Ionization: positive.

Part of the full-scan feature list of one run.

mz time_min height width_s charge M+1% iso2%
100.099 11.63 3.0e0 7 - - -
100.474 11.65 4.6e0 6 - - -
142.990 11.66 1.7e1 9 - - -
100.962 11.66 1.7e1 10 - - -
184.928 11.66 1.3e1 9 - - -
170.098 11.68 4.1e0 8 - - -
114.958 11.70 1.1e1 10 - - -
110.983 11.70 7.1e0 8 - - -
101.073 11.72 1.7e1 42 - - -
293.884 11.72 1.2e1 12 - - -
243.891 11.73 2.9e1 10 - - -
267.898 11.73 8.6e0 8 - - -
118.961 11.73 7.1e0 18 - - -
272.886 11.73 5.5e0 10 - - -
286.849 11.75 3.0e0 7 - - -
171.152 11.77 6.1e0 20 - - -
291.895 11.78 1.7e1 10 - - -
144.992 11.78 6.0e0 5 - - -
128.952 11.80 8.1e0 7 - - -
223.993 11.82 1.2e1 21 - - -
124.967 11.82 1.0e1 10 - - -
507.206 11.82 6.1e0 9 - - -
158.963 11.83 2.7e1 10 - - -
153.961 11.83 1.2e1 9 - - -
102.012 11.83 6.1e0 13 - - -
185.928 11.85 1.3e1 17 - - -
267.902 11.85 1.1e1 8 - - -
103.964 11.85 8.1e0 15 - - -
111.520 11.87 1.8e1 7 - - -
112.519 11.87 1.5e1 11 - - -
128.033 11.87 1.0e1 10 - - -
245.879 11.87 1.0e1 6 - - -
282.285 11.87 1.0e1 7 - - -
189.930 11.87 8.2e0 11 - - -
100.358 11.87 4.4e0 7 - - -
141.986 11.89 2.0e1 17 - - -
572.448 11.89 1.7e1 12 - - -
241.888 11.89 1.7e1 11 - - -
125.968 11.89 1.0e1 19 - - -
149.933 11.90 1.2e1 14 - - -
181.932 11.92 1.4e1 12 - - -
124.962 11.92 8.6e0 10 - - -
111.523 11.94 1.7e1 5 - - -
147.954 11.94 1.3e1 8 - - -
113.019 11.94 1.2e1 7 - - -
542.443 11.94 7.1e0 7 - - -
141.959 11.95 3.0e1 21 - - -
119.960 11.95 1.4e1 19 - - -
140.951 11.95 1.3e1 11 - - -
423.335 11.95 1.2e1 6 - - -
109.972 11.95 9.1e0 18 - - -
616.468 11.95 5.4e0 4 - - -
528.423 11.99 2.7e1 14 - - -
109.518 11.99 5.1e0 8 - - -
335.281 12.00 1.6e1 9 - - -
161.970 12.00 9.1e0 10 - - -
184.928 12.02 1.4e1 9 - - -
295.895 12.04 1.2e1 6 - - -
103.964 12.04 8.1e0 15 - - -
398.802 12.04 4.1e0 6 - - -
366.320 12.06 8.1e0 10 - - -
135.975 12.07 1.9e1 10 - - -
497.346 12.07 1.6e1 8 - - -
189.930 12.07 9.1e0 7 - - -
108.965 12.09 8.1e0 16 - - -
133.934 12.09 6.1e0 10 - - -
291.903 12.11 1.6e1 5 - - -
114.965 12.12 1.4e1 18 - - -
147.951 12.12 1.3e1 9 - - -
113.015 12.12 4.1e0 8 - - -
135.971 12.16 1.6e1 36 - - -
241.885 12.16 1.5e1 7 - - -
272.880 12.16 7.1e0 7 - - -
187.931 12.17 2.1e1 10 - - -
252.865 12.17 1.3e1 17 - - -
183.967 12.17 8.1e0 7 - - -
111.523 12.19 1.3e1 8 - - -
111.974 12.19 7.1e0 9 - - -
101.123 12.19 4.0e0 7 - - -
100.917 12.21 4.9e0 7 - - -
141.965 12.24 2.8e1 13 - - -
137.968 12.24 2.3e1 36 - - -
185.988 12.24 7.1e0 12 - - -
100.086 12.24 5.1e0 7 - - -
267.898 12.26 5.1e0 9 - - -
284.915 12.28 7.1e0 12 - - -
108.961 12.28 6.1e0 7 - - -
250.865 12.29 1.4e1 5 - - -
223.998 12.29 9.1e0 6 - - -
187.928 12.31 1.9e1 5 - - -
153.967 12.31 1.0e1 9 - - -
100.269 12.31 5.1e0 7 - - -
100.333 12.31 4.1e0 9 - - -
211.429 12.31 3.0e0 10 - - -
186.980 12.33 2.7e1 13 - - -
211.436 12.33 4.1e0 16 - - -
158.965 12.34 2.1e1 12 - - -
184.930 12.34 1.6e1 10 - - -
161.971 12.34 7.1e0 10 - - -
182.966 12.36 2.9e1 78 - - -
103.963 12.36 1.2e1 17 - - -
528.423 12.36 7.1e0 7 - - -
595.168 12.36 5.1e0 11 - - -
186.986 12.38 2.5e1 7 - - -
291.896 12.38 1.8e1 7 - - -
128.032 12.38 7.6e0 5 - - -
149.936 12.40 1.3e1 27 - - -
185.929 12.40 1.3e1 12 - - -
245.890 12.41 1.5e1 8 - - -
241.885 12.41 1.2e1 9 - - -
147.933 12.41 1.1e1 6 - - -
111.524 12.41 9.1e0 5 - - -
106.908 12.41 8.1e0 12 - - -
454.381 12.41 6.0e0 12 - - -
116.956 12.41 5.4e0 7 - - -
912.457 12.41 3.0e0 6 - - -
100.960 12.43 2.6e1 7 - - -
112.959 12.43 7.1e0 9 - - -
391.293 12.45 1.0e1 5 - - -
179.071 12.45 7.1e0 14 - - -
158.006 12.45 6.1e0 14 - - -
335.278 12.45 4.6e0 8 - - -
498.400 12.45 4.1e0 5 - - -
250.867 12.46 2.2e1 27 - - -
141.959 12.46 2.0e1 15 - - -
108.518 12.46 1.6e1 11 - - -
445.047 12.46 1.0e1 6 - - -
124.962 12.46 9.1e0 13 - - -
118.964 12.46 8.7e0 6 - - -
109.971 12.46 8.1e0 16 - - -
281.055 12.48 1.5e1 6 - - -
411.105 12.48 1.3e1 4 - - -
219.993 12.50 9.6e0 11 - - -
440.364 12.50 8.1e0 12 - - -
205.089 12.52 2.6e1 7 - - -
279.164 12.52 2.5e1 5 - - -
128.035 12.52 1.1e1 6 - - -
119.960 12.53 1.1e1 21 - - -
108.911 12.53 5.1e0 8 - - -
248.869 12.53 5.1e0 9 - - -
381.089 12.55 2.3e1 9 - - -
135.973 12.55 1.6e1 19 - - -
111.520 12.55 1.3e1 5 - - -
100.964 12.57 2.3e1 10 - - -
183.930 12.57 8.1e0 7 - - -
272.885 12.57 6.1e0 7 - - -
186.984 12.58 2.7e1 6 - - -
101.076 12.58 1.9e1 17 - - -
245.884 12.58 1.7e1 7 - - -
100.460 12.60 4.1e0 12 - - -
276.058 12.62 1.2e1 5 - - -
255.242 12.62 3.0e0 6 - - -
125.964 12.63 7.0e0 11 - - -
113.014 12.65 1.3e1 9 - - -
484.400 12.65 7.1e0 10 - - -
295.886 12.65 5.7e0 7 - - -
102.509 12.69 1.5e1 22 - - -
195.995 12.69 4.1e0 7 - - -
245.887 12.70 1.5e1 11 - - -
252.868 12.70 1.4e1 9 - - -
184.927 12.70 1.1e1 14 - - -
189.928 12.72 9.2e0 6 - - -
114.077 12.72 4.1e0 9 - - -
181.932 12.74 8.1e0 12 - - -
109.974 12.75 7.1e0 16 - - -
512.429 12.75 6.3e0 14 - - -
248.875 12.77 5.1e0 8 - - -
118.961 12.79 6.1e0 5 - - -
100.960 12.80 1.3e1 8 - - -
185.928 12.80 1.0e1 5 - - -
103.966 12.80 8.8e0 8 - - -
108.965 12.80 8.0e0 17 - - -
156.996 12.82 1.0e1 14 - - -
100.352 12.82 7.1e0 8 - - -
183.930 12.84 1.0e1 11 - - -
108.520 12.84 1.0e1 11 - - -
137.968 12.86 1.9e1 40 - - -
111.523 12.86 1.0e1 6 - - -
124.964 12.86 9.1e0 6 - - -
125.969 12.86 6.1e0 15 - - -
141.959 12.87 2.5e1 5 - - -
100.965 12.87 1.9e1 5 - - -
128.033 12.87 9.6e0 9 - - -
100.118 12.87 6.1e0 8 - - -
484.391 12.89 8.1e0 13 - - -
297.093 12.91 1.1e1 7 - - -
153.136 12.92 4.1e0 10 - - -
250.863 12.94 1.6e1 8 - - -
185.932 12.94 9.1e0 14 - - -
293.885 12.96 1.1e1 14 - - -
100.082 12.96 8.1e0 12 - - -
113.017 12.96 7.1e0 9 - - -
215.897 12.99 5.1e0 11 - - -
634.462 13.01 2.1e1 10 - - -
291.898 13.01 1.8e1 7 - - -
223.992 13.01 1.4e1 6 - - -
635.455 13.01 1.3e1 9 - - -
252.860 13.01 1.2e1 13 - - -
109.514 13.03 5.1e0 28 - - -
102.508 13.04 1.5e1 14 - - -
119.961 13.04 1.2e1 8 - - -
790.594 13.09 1.0e1 8 - - -
114.961 13.09 9.1e0 18 - - -
546.409 13.11 2.4e1 11 - - -
184.930 13.13 1.4e1 7 - - -
112.021 13.14 2.3e1 9 - - -
141.987 13.14 1.8e1 10 - - -
391.293 13.14 1.0e1 14 - - -
528.406 13.14 7.1e0 10 - - -
179.070 13.16 6.1e0 12 - - -
791.600 13.16 6.1e0 11 - - -
241.889 13.18 1.4e1 11 - - -
284.915 13.18 1.0e1 13 - - -
153.960 13.20 7.1e0 6 - - -
128.030 13.20 6.1e0 7 - - -
100.964 13.21 1.6e1 10 - - -
746.580 13.21 1.3e1 7 - - -
109.972 13.23 8.1e0 9 - - -
112.516 13.23 4.6e0 12 - - -
185.997 13.25 8.1e0 14 - - -
147.956 13.25 7.1e0 8 - - -
790.610 13.26 1.0e1 10 - - -
136.977 13.26 4.1e0 7 - - -
185.929 13.28 1.4e1 8 - - -
183.970 13.28 1.0e1 6 - - -
119.960 13.28 9.1e0 10 - - -
103.963 13.30 8.1e0 18 - - -
703.552 13.30 7.1e0 9 - - -
112.966 13.30 7.1e0 6 - - -
102.963 13.30 4.1e0 12 - - -
178.996 13.30 4.1e0 10 - - -
154.971 13.31 1.3e1 31 - - -
487.301 13.31 9.0e0 7 - - -
172.986 13.31 6.1e0 11 - - -
102.510 13.33 1.6e1 32 - - -
111.523 13.33 1.5e1 9 - - -
100.080 13.33 4.1e0 6 - - -
526.443 13.35 1.0e1 5 - - -
156.992 13.37 8.4e0 5 - - -
118.964 13.37 6.1e0 6 - - -
111.118 13.38 1.3e1 6 - - -
804.618 13.38 7.1e0 7 - - -
184.929 13.40 1.1e1 10 - - -
113.965 13.42 2.1e1 8 - - -
114.961 13.42 1.3e1 4 - - -
185.927 13.42 1.0e1 10 - - -
313.907 13.42 1.0e1 9 - - -
156.986 13.42 8.1e0 9 - - -
103.086 13.42 4.1e0 8 - - -
100.960 13.43 1.3e1 31 - - -
790.588 13.45 1.9e1 8 - - -
119.965 13.45 1.1e1 9 - - -
128.032 13.45 9.1e0 19 - - -
161.974 13.45 9.1e0 14 - - -
153.127 13.47 5.1e0 12 - - -
126.966 13.47 5.0e0 10 - - -
834.627 13.48 1.2e1 10 - - -
454.384 13.48 7.1e0 7 - - -
791.585 13.50 1.3e1 7 - - -
732.573 13.50 1.0e1 8 - - -
113.968 13.52 2.7e1 12 - - -
703.558 13.52 1.7e1 7 - - -
659.526 13.54 1.3e1 4 - - -
757.571 13.55 7.1e0 8 - - -
223.989 13.57 1.1e1 9 - - -
100.431 13.57 7.1e0 8 - - -
172.991 13.57 7.1e0 18 - - -
109.516 13.57 6.1e0 16 - - -
391.823 13.57 5.3e0 9 - - -
284.912 13.59 9.1e0 14 - - -
142.994 13.60 2.4e1 32 - - -
186.926 13.60 1.1e1 10 - - -
644.500 13.60 6.1e0 8 - - -
108.964 13.60 4.1e0 10 - - -
199.174 13.60 3.0e0 8 - - -
114.961 13.62 1.2e1 8 - - -
153.131 13.62 1.1e1 32 - - -
113.018 13.62 8.1e0 6 - - -
144.964 13.62 7.1e0 7 - - -
103.963 13.65 1.0e1 8 - - -
180.973 13.65 8.1e0 9 - - -
248.873 13.65 5.1e0 8 - - -
805.611 13.67 9.1e0 11 - - -
293.895 13.69 1.1e1 10 - - -
336.336 13.71 2.1e1 8 - - -
760.591 13.71 1.8e1 21 - - -
223.993 13.71 1.7e1 22 - - -
835.613 13.71 1.1e1 10 - - -
241.886 13.72 1.5e1 11 - - -
482.414 13.74 2.4e1 7 - - -
391.295 13.74 1.1e1 8 - - -
886.473 13.74 3.0e0 9 - - -
703.560 13.76 2.7e1 10 - - -
186.982 13.76 2.3e1 15 - - -
185.931 13.76 8.5e0 13 - - -
438.390 13.77 1.5e1 16 - - -
113.015 13.77 8.1e0 14 - - -
528.418 13.77 8.1e0 10 - - -
685.524 13.79 1.4e1 6 - - -
452.400 13.79 1.1e1 9 - - -
158.965 13.79 1.1e1 16 - - -
111.520 13.79 9.1e0 9 - - -
156.997 13.79 8.6e0 14 - - -
283.277 13.81 1.2e1 11 - - -
124.964 13.81 5.8e0 12 - - -
154.967 13.81 5.1e0 8 - - -
284.908 13.82 1.1e1 9 - - -
105.963 13.82 4.1e0 9 - - -
149.938 13.84 1.1e1 11 - - -
761.605 13.84 8.1e0 8 - - -
283.855 13.84 4.1e0 13 - - -
246.885 13.84 4.1e0 12 - - -
642.511 13.86 1.0e1 9 - - -
113.969 13.88 2.8e1 6 - - -
139.987 13.88 2.5e1 8 - - -
141.963 13.88 2.0e1 9 - - -
128.036 13.88 1.4e1 13 - - -
109.515 13.88 7.1e0 15 - - -
673.548 13.88 7.0e0 7 - - -
153.966 13.88 6.1e0 9 - - -
615.502 13.89 2.2e1 14 - - -
184.930 13.91 1.2e1 6 - - -
215.897 13.91 6.1e0 10 - - -
409.366 13.91 3.0e0 10 - - -
135.971 13.93 1.8e1 7 - - -
137.972 13.93 1.7e1 10 - - -
707.506 13.93 8.1e0 7 - - -
282.281 13.94 7.1e0 10 - - -
661.519 13.94 3.0e0 13 - - -
280.268 13.98 1.1e1 4 - - -
804.606 13.98 9.1e0 8 - - -
102.009 13.98 5.1e0 6 - - -
245.888 13.99 1.7e1 13 - - -
510.424 13.99 1.1e1 8 - - -
160.953 13.99 3.0e0 7 - - -
124.966 14.01 6.1e0 13 - - -
298.091 14.03 2.2e1 10 - - -
186.987 14.03 2.0e1 16 - - -
281.059 14.03 1.6e1 12 - - -
481.158 14.03 1.2e1 5 - - -
761.586 14.03 7.1e0 11 - - -
488.111 14.03 6.1e0 8 - - -
716.567 14.05 2.0e1 8 - - -
438.383 14.05 1.9e1 12 - - -
509.412 14.05 1.3e1 8 - - -
672.532 14.05 1.1e1 7 - - -
108.518 14.05 9.1e0 4 - - -
392.288 14.05 7.1e0 11 - - -
100.107 14.05 4.1e0 6 - - -
452.401 14.06 1.8e1 35 - - -
707.520 14.06 9.1e0 5 - - -
252.868 14.06 9.1e0 7 - - -
584.482 14.06 8.1e0 9 - - -
113.017 14.06 7.1e0 8 - - -
438.388 14.08 2.1e1 10 - - -
421.357 14.08 1.3e1 10 - - -
408.376 14.08 1.3e1 11 - - -
396.343 14.08 6.1e0 7 - - -
540.466 14.10 1.2e1 14 - - -
250.865 14.10 1.1e1 13 - - -
244.879 14.10 9.1e0 9 - - -
748.589 14.10 7.1e0 7 - - -
927.278 14.10 6.3e0 12 - - -
401.296 14.10 5.1e0 8 - - -
597.452 14.11 1.1e1 11 - - -
106.906 14.11 4.1e0 7 - - -
427.382 14.13 2.6e1 10 - - -
641.494 14.13 1.7e1 9 - - -
615.500 14.15 2.0e1 13 - - -
172.989 14.15 1.0e1 13 - - -
392.301 14.15 8.1e0 7 - - -
295.886 14.15 6.8e0 9 - - -
116.974 14.15 5.1e0 15 - - -
779.581 14.16 8.1e0 5 - - -
108.911 14.16 5.1e0 9 - - -
147.942 14.18 1.8e1 9 - - -
223.991 14.18 1.8e1 16 - - -
394.356 14.18 1.6e1 6 - - -
135.970 14.18 1.1e1 10 - - -
628.506 14.18 1.0e1 8 - - -
149.934 14.18 9.1e0 9 - - -
133.933 14.18 7.1e0 6 - - -
747.579 14.20 1.5e1 11 - - -
185.927 14.22 9.1e0 15 - - -
109.514 14.22 5.1e0 17 - - -
101.012 14.25 2.8e1 9 - - -
100.964 14.25 1.3e1 15 - - -
100.272 14.25 4.1e0 14 - - -
465.381 14.27 1.1e1 6 - - -
119.958 14.27 8.8e0 11 - - -
712.468 14.27 7.1e0 6 - - -
584.481 14.27 7.1e0 8 - - -
189.925 14.27 6.1e0 4 - - -
512.417 14.27 5.7e0 9 - - -
364.350 14.27 5.1e0 7 - - -
453.411 14.27 4.1e0 9 - - -
187.930 14.28 1.5e1 11 - - -
284.916 14.28 1.3e1 7 - - -
142.990 14.28 1.2e1 7 - - -
756.552 14.28 1.2e1 11 - - -
